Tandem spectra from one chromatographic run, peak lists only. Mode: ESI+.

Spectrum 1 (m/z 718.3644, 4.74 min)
```text
* 184.0753, Intensität 100
* 97.0778, Intensität 51
* 621.2910, Intensität 23
* 622.3168, Intensität 20
* 621.3359, Intensität 20
* 660.2737, Intensität 17
* 98.0969, Intensität 11
* 643.2935, Intensität 10
* 565.2425, Intensität 10
* 98.0765, Intensität 9
* 185.0831, Intensität 8
* 97.0878, Intensität 8
* 81.0720, Intensität 7
```

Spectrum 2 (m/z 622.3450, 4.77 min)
```text
* 510.1889, Intensität 100
* 566.2514, Intensität 75
* 509.1852, Intensität 37
* 454.1274, Intensität 27
* 223.0527, Intensität 18
* 336.1816, Intensität 17
* 453.1230, Intensität 16
* 279.1156, Intensität 15
* 565.2487, Intensität 13
* 280.1184, Intensität 12
* 272.2100, Intensität 11
* 335.1778, Intensität 10
* 224.0559, Intensität 9
* 271.2062, Intensität 9
* 434.1568, Intensität 6
* 215.1443, Intensität 4
* 397.0599, Intensität 4
* 398.0641, Intensität 4
```

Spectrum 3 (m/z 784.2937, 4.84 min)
```text
* 611.0360, Intensität 100
* 784.2910, Intensität 49
* 460.9497, Intensität 33
* 522.9653, Intensität 27
* 689.0831, Intensität 21
* 766.5685, Intensität 17
* 135.0624, Intensität 15
* 677.0794, Intensität 15
* 599.0310, Intensität 14
* 673.0501, Intensität 13
* 184.0735, Intensität 13
* 661.0460, Intensität 10
* 749.1171, Intensität 7
* 197.0789, Intensität 7
* 767.1283, Intensität 6
* 100.1136, Intensität 5
* 209.0822, Intensität 2
* 584.9679, Intensität 2
```

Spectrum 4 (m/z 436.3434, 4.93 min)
```text
* 436.3436, Intensität 100
* 391.2844, Intensität 71
* 149.0227, Intensität 69
* 419.3160, Intensität 26
* 167.0329, Intensität 12
* 279.1570, Intensität 10
* 275.1638, Intensität 8
* 261.1490, Intensität 7
* 113.1316, Intensität 5
* 71.0888, Intensität 4
* 57.0755, Intensität 3
* 88.1152, Intensität 2
* 85.1029, Intensität 2
* 127.1520, Intensität 2
* 121.0307, Intensität 2
* 419.1696, Intensität 2
* 401.2197, Intensität 2
* 376.3480, Intensität 2
```

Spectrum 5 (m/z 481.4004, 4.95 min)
```text
* 446.3706, Intensität 100
* 464.3856, Intensität 91
* 88.1134, Intensität 28
* 440.3623, Intensität 21
* 89.1140, Intensität 18
* 400.3642, Intensität 16
* 404.3433, Intensität 12
* 219.1727, Intensität 9
* 177.0962, Intensität 8
* 279.1685, Intensität 3
* 167.0696, Intensität 3
```

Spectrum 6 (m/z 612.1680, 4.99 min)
```text
* 355.0733, Intensität 100
* 281.0488, Intensität 99
* 612.1642, Intensität 92
* 371.0991, Intensität 48
* 297.0849, Intensität 32
* 595.1332, Intensität 26
* 223.0661, Intensität 21
* 207.0343, Intensität 12
* 505.0980, Intensität 10
* 400.9853, Intensität 9
* 487.0522, Intensität 9
* 357.0684, Intensität 9
* 595.1559, Intensität 7
* 266.9936, Intensität 7
* 431.0597, Intensität 7
* 265.0098, Intensität 6
* 373.0758, Intensität 6
* 267.0081, Intensität 6
```

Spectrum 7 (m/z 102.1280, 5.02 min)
```text
* 102.1295, Intensität 100
* 60.0480, Intensität 58
* 60.0843, Intensität 32
* 58.0682, Intensität 3
* 74.0981, Intensität 1
* 84.0832, Intensität 1
* 59.9034, Intensität 1
```

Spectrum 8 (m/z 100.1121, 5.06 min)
```text
* 55.0575, Intensität 100
* 100.1142, Intensität 93
* 83.0875, Intensität 77
* 53.0418, Intensität 4
* 58.0696, Intensität 2
```

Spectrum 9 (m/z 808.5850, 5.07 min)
```text
* 808.5755, Intensität 100
* 790.5720, Intensität 16
* 184.0735, Intensität 11
* 697.5236, Intensität 3
* 749.5060, Intensität 3
* 625.5051, Intensität 2
* 638.4373, Intensität 1
* 776.4985, Intensität 1
* 623.5058, Intensität 1
* 625.5251, Intensität 1
* 723.5322, Intensität 1
* 698.5020, Intensität 1
* 750.4899, Intensität 1
```

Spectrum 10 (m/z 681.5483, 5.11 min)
```text
* 681.5481, Intensität 100
* 622.4741, Intensität 26
* 498.4840, Intensität 14
* 621.3121, Intensität 11
* 468.4718, Intensität 3
* 474.4761, Intensität 2
* 639.3173, Intensität 2
* 492.4658, Intensität 1
* 565.2540, Intensität 1
* 377.0894, Intensität 1
* 331.1346, Intensität 1
* 387.1886, Intensität 1
* 664.4569, Intensität 1
* 509.1907, Intensität 1
* 509.1744, Intensität 1
* 335.1694, Intensität 1
* 59.0608, Intensität 1
* 565.2342, Intensität 1
```

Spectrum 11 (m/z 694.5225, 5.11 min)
```text
* 579.5345, Intensität 100
* 474.4710, Intensität 17
* 664.9790, Intensität 14
* 492.4853, Intensität 7
* 654.4087, Intensität 7
* 492.4717, Intensität 5
* 692.2872, Intensität 5
* 654.4309, Intensität 4
* 184.0692, Intensität 4
* 624.3937, Intensität 4
* 346.0109, Intensität 3
* 448.7781, Intensität 3
* 88.1150, Intensität 3
```

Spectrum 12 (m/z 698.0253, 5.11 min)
```text
* 638.4473, Intensität 100
* 514.4577, Intensität 66
* 639.4559, Intensität 13
* 698.0292, Intensität 11
* 515.4655, Intensität 10
* 146.9837, Intensität 4
* 492.4888, Intensität 3
* 695.2985, Intensität 2
```

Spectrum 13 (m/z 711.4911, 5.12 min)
```text
* 711.4917, Intensität 100
* 698.5234, Intensität 11
* 697.5266, Intensität 6
* 59.0639, Intensität 6
* 652.4536, Intensität 2
* 88.1097, Intensität 1
* 665.4888, Intensität 1
```

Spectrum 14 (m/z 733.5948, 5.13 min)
```text
* 675.5438, Intensität 100
* 733.5862, Intensität 43
* 184.0735, Intensität 35
* 548.3285, Intensität 1
* 657.5104, Intensität 1
```

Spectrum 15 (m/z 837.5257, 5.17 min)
```text
* 837.5369, Intensität 100
* 165.0904, Intensität 96
* 429.3694, Intensität 90
* 430.3733, Intensität 80
* 577.5076, Intensität 77
* 779.5405, Intensität 40
* 166.0950, Intensität 31
* 819.5760, Intensität 22
* 576.5064, Intensität 22
* 819.5958, Intensität 20
* 447.3979, Intensität 15
* 819.6239, Intensität 11
* 697.5283, Intensität 11
* 184.0738, Intensität 10
* 575.5129, Intensität 9
* 219.1894, Intensität 9
* 446.4018, Intensität 8
* 777.4878, Intensität 8
```

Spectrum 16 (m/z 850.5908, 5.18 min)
```text
* 850.5884, Intensität 100
* 832.5817, Intensität 72
* 184.0724, Intensität 15
* 791.5070, Intensität 5
* 667.5185, Intensität 5
* 791.5778, Intensität 1
* 575.4843, Intensität 1
* 820.5299, Intensität 1
```

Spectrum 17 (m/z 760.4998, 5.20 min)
```text
* 702.5600, Intensität 100
* 184.0731, Intensität 31
* 760.5036, Intensität 16
* 701.5561, Intensität 7
* 185.0749, Intensität 3
* 540.4859, Intensität 2
* 664.4717, Intensität 2
```

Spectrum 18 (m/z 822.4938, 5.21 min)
```text
* 804.5565, Intensität 100
* 184.0724, Intensität 44
* 639.4960, Intensität 24
* 763.4872, Intensität 16
* 724.5489, Intensität 15
* 496.3383, Intensität 11
* 766.4301, Intensität 6
* 586.3109, Intensität 3
* 805.5161, Intensität 3
* 804.4589, Intensität 3
* 219.1723, Intensität 3
* 763.4299, Intensität 3
* 586.3314, Intensität 3
* 541.4841, Intensität 3
* 542.3164, Intensität 2
* 496.3894, Intensität 2
* 478.3399, Intensität 2
* 740.0060, Intensität 2
```

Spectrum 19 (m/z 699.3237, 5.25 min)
```text
* 184.0725, Intensität 100
* 640.4654, Intensität 46
* 697.5265, Intensität 42
* 697.4975, Intensität 11
* 515.4662, Intensität 9
* 120.0895, Intensität 4
```

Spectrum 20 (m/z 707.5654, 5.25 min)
```text
* 707.5630, Intensität 100
* 648.4915, Intensität 24
* 524.5023, Intensität 14
* 494.4843, Intensität 3
* 500.4807, Intensität 1
* 518.4873, Intensität 1
* 184.0771, Intensität 1
```

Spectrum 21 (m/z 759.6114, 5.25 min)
```text
* 701.5579, Intensität 100
* 184.0730, Intensität 26
* 683.5416, Intensität 1
```

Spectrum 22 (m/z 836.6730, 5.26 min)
```text
* 778.5359, Intensität 100
* 429.3729, Intensität 46
* 165.0907, Intensität 34
* 836.6664, Intensität 26
* 818.5988, Intensität 20
* 184.0737, Intensität 20
* 776.4861, Intensität 8
* 723.5388, Intensität 7
* 446.3996, Intensität 6
* 749.5699, Intensität 2
* 664.4606, Intensität 2
* 576.5239, Intensität 2
* 749.5443, Intensität 2
* 576.4930, Intensität 2
* 806.5167, Intensität 2
* 724.5570, Intensität 1
* 777.5055, Intensität 1
* 205.1194, Intensität 1
```

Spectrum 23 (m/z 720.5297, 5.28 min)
```text
* 720.5313, Intensität 100
* 621.3482, Intensität 40
* 518.4920, Intensität 9
* 500.4822, Intensität 8
* 690.9912, Intensität 8
* 100.1128, Intensität 3
* 184.0728, Intensität 3
* 461.7805, Intensität 2
* 313.1432, Intensität 1
* 680.4255, Intensität 1
* 262.2525, Intensität 1
* 346.0131, Intensität 1
* 185.0798, Intensität 1
* 650.4353, Intensität 1
* 280.2643, Intensität 1
* 391.2806, Intensität 1
* 149.0224, Intensität 1
* 636.4067, Intensität 1
```

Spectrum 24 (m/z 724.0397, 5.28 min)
```text
* 664.4678, Intensität 100
* 540.4731, Intensität 85
* 665.4722, Intensität 28
* 541.4792, Intensität 16
* 724.0425, Intensität 11
* 146.9817, Intensität 3
* 280.2573, Intensität 3
* 519.5021, Intensität 2
* 500.4874, Intensität 2
* 551.0604, Intensität 2
* 539.0709, Intensität 2
```

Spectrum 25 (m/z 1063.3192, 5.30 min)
```text
* 1063.3224, Intensität 100
* 701.5652, Intensität 45
* 723.5437, Intensität 34
* 724.5463, Intensität 26
* 724.5248, Intensität 17
* 702.5532, Intensität 17
* 723.5194, Intensität 15
* 701.5305, Intensität 13
* 184.0702, Intensität 12
* 1003.4644, Intensität 8
* 725.5601, Intensität 6
* 664.4553, Intensität 5
* 673.3600, Intensität 5
* 725.5427, Intensität 4
* 665.4722, Intensität 4
* 1032.2034, Intensität 4
* 842.5778, Intensität 4
* 804.5787, Intensität 4
```

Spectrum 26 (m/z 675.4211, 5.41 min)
```text
* 675.4216, Intensität 100
* 184.0740, Intensität 21
* 657.5341, Intensität 1
* 640.4940, Intensität 1
```

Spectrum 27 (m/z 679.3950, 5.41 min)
```text
* 184.0740, Intensität 100
* 59.0635, Intensität 67
* 621.3381, Intensität 49
* 185.0774, Intensität 37
* 186.0758, Intensität 18
```

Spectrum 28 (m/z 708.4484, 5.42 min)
```text
* 88.1134, Intensität 100
* 621.3511, Intensität 39
* 678.9903, Intensität 26
* 184.0750, Intensität 18
* 649.4910, Intensität 14
* 691.3980, Intensität 12
* 259.2189, Intensität 11
* 506.4792, Intensität 10
* 506.5062, Intensität 9
* 488.4809, Intensität 8
* 668.4104, Intensität 8
* 668.4578, Intensität 8
* 691.4874, Intensität 6
* 691.3593, Intensität 4
```

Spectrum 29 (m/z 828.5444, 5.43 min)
```text
* 810.5975, Intensität 100
* 184.0734, Intensität 30
* 551.5042, Intensität 11
* 769.4710, Intensität 6
* 645.4733, Intensität 5
* 672.4162, Intensität 5
* 388.1832, Intensität 2
* 643.4182, Intensität 2
* 559.3220, Intensität 2
* 489.3519, Intensität 2
* 644.4761, Intensität 2
* 500.3112, Intensität 1
* 613.3513, Intensität 1
* 711.5341, Intensität 1
* 683.4424, Intensität 1
```

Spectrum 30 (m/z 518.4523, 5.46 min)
```text
* 518.4596, Intensität 100
* 88.1162, Intensität 42
* 431.3397, Intensität 27
* 100.1127, Intensität 18
* 438.3784, Intensität 16
* 419.3334, Intensität 16
* 501.3756, Intensität 12
* 420.2393, Intensität 5
* 100.1243, Intensität 5
```

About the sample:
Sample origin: Rattus norvegicus
Material: plasma
Method: RP LC-QTOF
Title: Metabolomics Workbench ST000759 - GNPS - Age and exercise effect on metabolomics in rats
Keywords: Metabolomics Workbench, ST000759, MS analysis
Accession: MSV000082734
